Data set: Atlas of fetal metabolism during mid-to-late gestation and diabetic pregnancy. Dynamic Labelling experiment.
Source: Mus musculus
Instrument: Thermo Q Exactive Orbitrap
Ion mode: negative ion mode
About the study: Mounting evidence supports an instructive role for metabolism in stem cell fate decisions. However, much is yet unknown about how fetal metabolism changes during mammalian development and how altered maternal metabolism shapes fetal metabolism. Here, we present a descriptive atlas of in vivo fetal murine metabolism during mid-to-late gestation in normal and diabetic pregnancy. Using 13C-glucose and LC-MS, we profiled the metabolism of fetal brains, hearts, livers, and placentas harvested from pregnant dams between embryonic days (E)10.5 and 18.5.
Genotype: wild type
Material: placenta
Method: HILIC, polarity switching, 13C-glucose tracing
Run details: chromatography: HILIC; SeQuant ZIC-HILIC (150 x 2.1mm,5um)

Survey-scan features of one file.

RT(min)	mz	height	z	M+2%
9.38	171.9994	6.7e4	-	-
9.38	298.8764	2.9e4	-	-
9.38	380.8678	1.8e4	-	-
9.43	187.1076	2.2e5	-	-
9.43	292.0424	2.1e5	-	-
9.43	308.0979	1.9e5	-	-
9.43	313.1705	1.6e5	-	-
9.43	75.0074	1.5e5	-	-
9.43	328.9362	1.3e5	-	-
9.43	293.0458	1.1e5	-	-
9.43	335.1565	1.0e5	-	-
9.43	405.1268	9.3e4	-	-
9.43	387.0089	8.0e4	-	-
9.43	408.9906	7.7e4	-	-
9.43	198.9999	7.4e4	-	-
9.43	263.1605	6.6e4	-	-
9.43	188.0552	5.7e4	-	-
9.43	367.0093	5.5e4	-	-
9.43	145.0969	5.4e4	-	-
9.43	427.1085	4.3e4	-	-
9.43	200.9422	3.9e4	-	-
9.43	309.9917	2.6e4	-	-
9.43	411.1470	2.3e4	-	-
9.43	152.0704	1.7e4	-	-
9.49	535.0355	1.7e5	1	-
9.49	319.0429	1.3e5	-	-
9.49	228.9956	1.1e5	-	-
9.49	422.0248	1.0e5	-	-
9.49	310.9876	9.8e4	-	-
9.49	182.0117	8.5e4	-	-
9.49	390.9533	7.7e4	-	-
9.49	189.1144	7.7e4	-	-
9.49	157.0105	6.9e4	-	-
9.49	486.0312	6.4e4	-	-
9.49	182.9956	6.1e4	-	-
9.49	226.0017	4.6e4	-	-
9.49	348.9541	3.9e4	-	-
9.49	466.9415	3.8e4	-	-
9.49	346.9467	3.0e4	-	-
9.49	238.0064	2.6e4	-	-
9.49	133.9904	1.5e4	-	-
9.54	79.9556	2.0e5	-	-
9.54	189.0506	2.0e5	-	-
9.54	217.9731	1.5e5	-	-
9.54	549.9513	1.5e5	-	-
9.54	647.9280	1.3e5	-	-
9.54	125.0054	1.0e5	-	-
9.54	565.9537	9.4e4	-	-
9.54	763.1897	7.5e4	1	-
9.54	543.9432	5.7e4	-	-
9.54	337.9322	5.6e4	-	-
9.54	270.0285	5.1e4	-	-
9.54	293.9685	5.1e4	-	-
9.54	669.9095	5.0e4	-	-
9.54	645.9199	4.7e4	-	-
9.54	739.0571	4.5e4	-	-
9.54	315.9500	4.4e4	-	-
9.54	745.9043	3.1e4	-	-
9.54	687.1943	2.1e4	-	-
9.54	180.9881	1.7e4	-	-
9.54	108.0204	1.4e4	-	-
9.60	282.0197	1.3e5	-	-
9.60	338.9877	8.0e4	-	-
9.60	262.9933	7.2e4	-	-
9.60	504.0830	6.3e4	-	-
9.60	360.9698	4.9e4	-	-
9.60	203.1026	4.8e4	-	-
9.60	125.0030	4.7e4	-	-
9.60	447.9336	3.3e4	-	-
9.60	149.9853	2.7e4	-	-
9.60	281.2672	1.6e4	-	-
9.60	239.0586	1.5e4	-	-
9.65	685.0050	1.8e5	-	-
9.65	289.1148	1.4e5	-	-
9.65	706.9868	8.6e4	-	-
9.65	104.0340	7.6e4	-	-
9.65	609.0092	7.4e4	-	-
9.65	208.0276	5.5e4	-	-
9.65	176.0553	4.1e4	-	-
9.65	124.0098	3.9e4	-	-
9.65	222.0610	3.4e4	-	-
9.65	767.2440	1.9e4	-	-
9.65	398.9544	1.7e4	-	-
9.70	388.9647	1.3e5	-	-
9.70	772.2171	1.1e5	-	-
9.70	239.0027	9.1e4	-	-
9.70	424.9761	6.9e4	-	-
9.70	316.9800	5.5e4	-	-
9.70	387.9687	4.0e4	-	-
9.70	323.0276	3.7e4	-	-
9.70	135.0346	3.4e4	-	-
9.70	315.9838	1.8e4	-	-
9.76	312.8904	1.8e5	-	-
9.76	175.0348	1.5e5	-	-
9.76	384.0318	8.0e4	-	-
9.76	294.8797	7.5e4	-	-
9.76	330.9009	6.5e4	-	-
9.76	291.0829	6.1e4	-	-
9.76	338.8860	6.0e4	-	-
9.76	158.9428	4.9e4	-	-
9.76	260.9095	4.7e4	-	-
9.76	271.9993	4.5e4	-	-
9.76	235.9124	4.3e4	-	-
9.76	313.0342	4.2e4	-	-
9.76	390.8676	3.6e4	-	-
9.76	175.9453	3.4e4	-	-
9.76	313.8900	3.1e4	-	-
9.76	253.9231	2.8e4	-	-
9.76	314.9647	2.7e4	-	-
9.76	167.9431	2.6e4	-	-
9.76	150.0217	2.6e4	-	-
9.76	372.8566	2.5e4	-	-
9.76	356.8972	2.3e4	-	-
9.76	176.9429	2.1e4	-	-
9.76	428.0150	2.0e4	-	-
9.76	218.9098	1.9e4	-	-
9.76	214.9384	1.6e4	-	-
9.76	166.0599	1.5e4	-	-
9.81	318.9998	1.7e5	-	-
9.81	536.0672	1.0e5	-	-
9.81	402.0796	5.9e4	-	-
9.81	330.0224	5.6e4	-	-
9.81	431.0963	3.1e4	-	-
9.81	360.8683	2.9e4	-	-
9.81	348.9100	1.6e4	-	-
9.87	282.0283	2.2e5	1	-
9.87	317.0982	2.2e5	-	-
9.87	340.9393	1.6e5	-	-
9.87	378.9803	1.5e5	-	-
9.87	244.9517	1.3e5	-	-
9.87	414.9761	1.2e5	-	-
9.87	356.9984	1.2e5	-	-
9.87	199.0001	1.0e5	-	-
9.87	447.0614	1.0e5	-	-
9.87	166.9738	8.6e4	-	-
9.87	281.0037	7.9e4	-	-
9.87	265.9725	7.6e4	-	-
9.87	300.9780	6.2e4	-	-
9.87	387.1069	5.7e4	-	-
9.87	416.9645	5.5e4	-	-
9.87	168.9895	5.3e4	-	-
9.87	138.9788	5.2e4	-	-
9.87	469.0431	3.7e4	-	-
9.87	418.9169	2.6e4	-	-
9.87	343.9498	2.3e4	-	-
9.87	172.9914	1.8e4	-	-
9.87	325.1836	1.8e4	-	-
9.87	272.0882	1.5e4	-	-
9.87	174.0396	1.4e4	-	-
9.87	297.1520	1.2e4	-	-
9.87	338.8692	1.2e4	-	-
9.92	118.9973	8.8e4	-	-
9.92	286.0125	6.3e4	-	-
9.92	263.0409	3.9e4	-	-
9.92	175.0237	3.8e4	-	-
9.92	178.9171	1.6e4	-	-
9.98	316.0335	1.4e5	-	-
9.98	158.0810	1.2e5	-	-
9.98	742.0667	1.1e5	-	-
9.98	201.1346	8.7e4	-	-
9.98	228.0504	7.4e4	-	-
9.98	202.0711	7.2e4	-	-
9.98	254.0333	5.5e4	-	-
9.98	208.9336	4.8e4	-	-
9.98	236.9208	2.9e4	-	-
9.98	149.0079	2.5e4	-	-
9.98	210.9307	2.1e4	-	-
9.98	331.0710	2.0e4	-	-
9.98	286.9114	1.9e4	-	-
9.98	396.8642	1.8e4	-	-
9.98	138.9401	1.7e4	-	-
9.98	229.0708	1.6e4	-	-
9.98	270.9339	1.5e4	-	-
9.98	94.9823	1.3e4	-	-
10.04	232.9238	1.2e5	-	-
10.04	288.9587	1.1e5	-	-
10.04	366.9356	9.0e4	-	-
10.04	274.1403	7.8e4	-	-
10.04	224.9149	7.5e4	-	-
10.04	827.2658	7.0e4	1	-
10.04	229.9511	6.1e4	-	-
10.04	196.9278	5.8e4	-	-
10.04	173.9563	5.7e4	-	-
10.04	155.9457	4.0e4	-	-
10.04	349.0532	3.9e4	-	-
10.04	304.9188	3.8e4	-	-
10.04	174.9534	3.7e4	-	-
10.04	198.9356	2.6e4	-	-
10.04	311.1681	2.5e4	-	-
10.04	292.8909	2.5e4	-	-
10.04	256.8949	2.1e4	-	-
10.04	258.9028	2.1e4	-	-
10.04	264.9078	2.0e4	-	-
10.04	305.2149	1.9e4	-	-
10.04	411.0887	1.9e4	-	-
10.04	322.9289	1.9e4	-	-
10.04	240.8889	1.8e4	-	-
10.04	233.9233	1.7e4	-	-
10.04	189.0757	1.7e4	-	-
10.04	300.9019	1.6e4	-	-
10.04	184.9668	1.6e4	-	-
10.04	438.8456	1.5e4	-	-
10.04	272.0182	1.5e4	-	-
10.04	260.9283	1.4e4	-	-
10.04	141.0015	1.4e4	-	-
10.04	357.1060	1.3e4	-	-
10.04	267.9573	1.2e4	-	-
10.04	281.0509	1.2e4	-	-
10.10	285.0722	2.2e5	-	-
10.10	206.9666	1.4e5	-	-
10.10	402.0097	1.3e5	-	-
10.10	168.9800	9.5e4	-	-
10.10	228.9486	5.7e4	-	-
10.10	307.1504	4.7e4	-	-
10.10	326.9255	4.2e4	-	-
10.10	307.9944	3.7e4	-	-
10.10	304.9437	3.4e4	-	-
10.10	156.9429	2.4e4	-	-
10.10	347.9865	2.1e4	-	-
10.10	156.9538	2.1e4	-	-
10.10	281.1499	1.2e4	-	-
10.10	103.0023	1.2e4	-	-
10.10	355.0971	1.1e4	-	-
10.10	319.8981	1.0e4	-	-
10.10	312.9027	8.9e3	-	-
10.16	272.8826	9.9e4	-	-
10.16	200.9852	9.3e4	-	-
10.16	195.9048	7.1e4	-	-
10.16	140.9769	5.3e4	-	-
10.16	117.9273	3.0e4	-	-
10.16	929.2968	2.4e4	-	-
10.16	192.9103	2.0e4	-	-
10.16	196.9021	1.9e4	-	-
10.16	273.8826	1.9e4	-	-
10.16	358.8785	1.7e4	-	-
10.16	171.9591	1.6e4	-	-
10.16	113.0343	1.6e4	-	-
10.16	166.0605	1.5e4	-	-
10.16	203.0552	1.3e4	-	-
10.21	211.9956	2.0e5	-	-
10.21	289.0672	1.8e5	-	-
10.21	271.0566	1.8e5	-	-
10.21	209.0293	1.6e5	-	-
10.21	390.9804	1.6e5	-	-
10.21	312.0071	1.0e5	-	-
10.21	281.0038	1.0e5	-	-
10.21	194.9390	3.9e4	-	-
10.21	389.9840	3.8e4	-	-
10.21	219.9390	1.5e4	-	-
10.21	297.9165	1.1e4	-	-
10.21	277.9238	1.1e4	-	-
10.27	206.0458	7.3e4	-	-
10.27	338.0656	6.7e4	-	-
10.27	340.9296	5.1e4	-	-
10.27	298.9128	4.7e4	-	-
10.27	244.9050	2.2e4	-	-
10.27	180.9881	1.2e4	-	-
10.27	281.9019	9.8e3	-	-
10.33	138.9862	2.2e5	-	-
10.33	198.9532	2.1e5	-	-
10.33	209.9749	1.9e5	-	-
10.33	289.9484	1.7e5	1	-
10.33	150.9612	1.5e5	-	-
10.33	348.9155	1.3e5	-	-
10.33	192.9606	1.2e5	-	-
10.33	290.9459	9.7e4	-	-
10.33	269.9422	8.9e4	-	-
10.33	365.9295	7.6e4	-	-
10.33	236.0226	7.4e4	-	-
10.33	228.9202	6.4e4	-	-
10.33	262.9527	6.1e4	-	-
10.33	197.9568	5.4e4	-	-
10.33	114.9831	5.1e4	-	-
10.33	300.0751	4.8e4	-	-
10.33	137.9898	4.8e4	-	-
10.33	444.9028	4.5e4	-	-
10.33	211.9706	3.5e4	-	-
10.33	347.9190	2.9e4	-	-
10.33	199.9529	2.3e4	-	-
10.33	989.3176	1.9e4	-	-
10.33	99.9245	1.7e4	-	-
10.33	377.1412	1.2e4	-	-
10.38	205.0344	5.8e4	-	-
10.38	105.9346	1.9e4	-	-
10.44	158.9332	1.2e5	-	-
10.44	351.0559	9.0e4	-	-
10.44	216.9177	8.3e4	-	-
10.44	224.9053	5.5e4	-	-
10.44	238.9001	4.4e4	-	-
10.44	286.0031	4.1e4	-	-
10.44	258.9912	3.4e4	-	-
10.44	236.9106	3.2e4	-	-
10.44	463.9649	3.0e4	-	-
10.50	244.9516	1.9e5	-	-
10.50	226.9408	1.7e5	-	-
10.50	322.9288	1.4e5	-	-
10.50	194.9356	1.3e5	-	-
10.50	308.0473	1.2e5	-	-
10.50	156.9350	1.2e5	-	-
10.50	254.9108	1.0e5	-	-
10.50	218.9433	8.5e4	-	-
10.50	148.9631	8.2e4	-	-
10.50	98.9629	8.1e4	-	-
10.50	270.9247	6.9e4	-	-
10.50	851.0467	6.3e4	-	-
10.50	298.0228	5.1e4	-	-
10.50	356.3863	4.7e4	-	-
10.50	254.9035	4.4e4	-	-
10.50	166.0166	4.0e4	-	-
10.50	134.9145	3.8e4	-	-
10.50	226.0381	3.8e4	-	-
10.50	611.0611	2.6e4	-	-
10.50	131.0700	1.4e4	-	-
10.50	149.0595	1.3e4	-	-
10.50	224.0820	1.2e4	-	-
10.55	753.0761	2.2e5	1	-
10.55	667.0628	2.1e5	1	51
10.55	272.0882	1.9e5	-	-
10.55	649.0985	1.7e5	1	21
10.55	304.0601	1.2e5	-	-
10.55	822.2307	9.9e4	1	-
10.55	300.0387	9.8e4	-	-
10.55	70.3483	9.3e4	-	-
10.55	306.0756	9.0e4	-	-
10.55	291.0827	8.8e4	-	-
10.55	338.0478	8.6e4	-	-
10.55	402.9938	7.8e4	-	-
10.55	775.0599	6.6e4	-	-
10.55	275.0877	6.2e4	-	-
10.55	152.7869	6.1e4	-	-
10.55	793.0957	4.0e4	-	-
10.55	769.0513	3.4e4	-	-
10.55	288.9586	2.6e4	-	-
10.55	461.1591	1.9e4	-	-
10.55	196.8938	1.8e4	-	-
10.55	125.0958	1.4e4	-	-
10.55	109.0281	1.3e4	-	-
10.55	119.0336	1.2e4	-	-
10.61	554.1215	2.1e5	-	-
10.61	677.0888	2.0e5	1	-
10.61	504.9420	1.4e5	-	-
10.61	671.0809	9.4e4	-	-
10.61	314.0181	9.3e4	-	-
10.61	297.0820	5.8e4	-	-
10.61	196.0274	4.9e4	-	-
10.61	844.2131	4.6e4	-	-
10.61	815.0774	3.6e4	-	-
10.61	184.0603	1.9e4	-	-
10.61	155.0700	1.7e4	-	-
10.61	229.0709	1.7e4	-	-
10.61	86.0234	1.6e4	-	-
10.61	127.0387	1.6e4	-	-
10.61	140.9848	1.4e4	-	-
10.66	234.9128	1.9e5	-	-
10.66	254.9904	1.0e5	-	-
10.66	395.0866	9.5e4	-	-
10.66	132.0289	7.4e4	-	-
10.66	312.8907	7.0e4	-	-
10.66	275.0168	5.9e4	-	-
10.66	113.0342	5.4e4	-	-
10.66	128.0703	5.1e4	-	-
10.66	526.9235	4.3e4	-	-
10.66	693.0629	4.0e4	-	-
10.66	187.1440	3.8e4	-	-
10.66	294.8797	3.3e4	-	-
10.66	278.9200	1.9e4	-	-
10.66	183.1014	1.3e4	-	-
10.72	252.9234	1.0e5	-	-
10.72	208.9335	8.7e4	-	-
10.72	463.9977	5.5e4	-	-
10.72	210.9306	3.6e4	-	-
10.72	216.9275	2.7e4	-	-
10.72	198.9167	1.9e4	-	-
10.72	132.8665	1.8e4	-	-
10.77	336.0152	1.4e5	-	-
10.77	130.0213	1.4e5	-	-
10.77	86.0315	4.8e4	-	-
10.77	167.9431	1.9e4	-	-
10.77	300.9020	1.7e4	-	-
10.83	640.1381	1.5e5	1	-
10.83	131.0246	5.0e4	-	-
10.83	189.1235	3.3e4	-	-
10.83	125.8990	2.5e4	-	-
10.83	176.0179	2.3e4	-	-
10.83	240.8887	1.5e4	-	-
10.83	382.8503	1.2e4	-	-
10.88	372.9694	2.2e5	1	13
10.88	195.0322	2.0e5	1	-
10.88	213.0006	1.6e5	-	-
10.88	293.9964	1.6e5	-	-
10.88	234.9825	1.5e5	-	-
10.88	147.0286	1.4e5	1	-
10.88	114.0174	1.2e5	1	-
10.88	130.9972	7.0e4	-	-
10.88	503.9580	5.1e4	-	-
10.88	371.9733	5.0e4	-	-
10.88	332.9596	4.6e4	-	-
10.88	424.0885	4.2e4	-	-
10.88	169.0104	4.1e4	-	-
10.88	310.9775	3.9e4	-	-
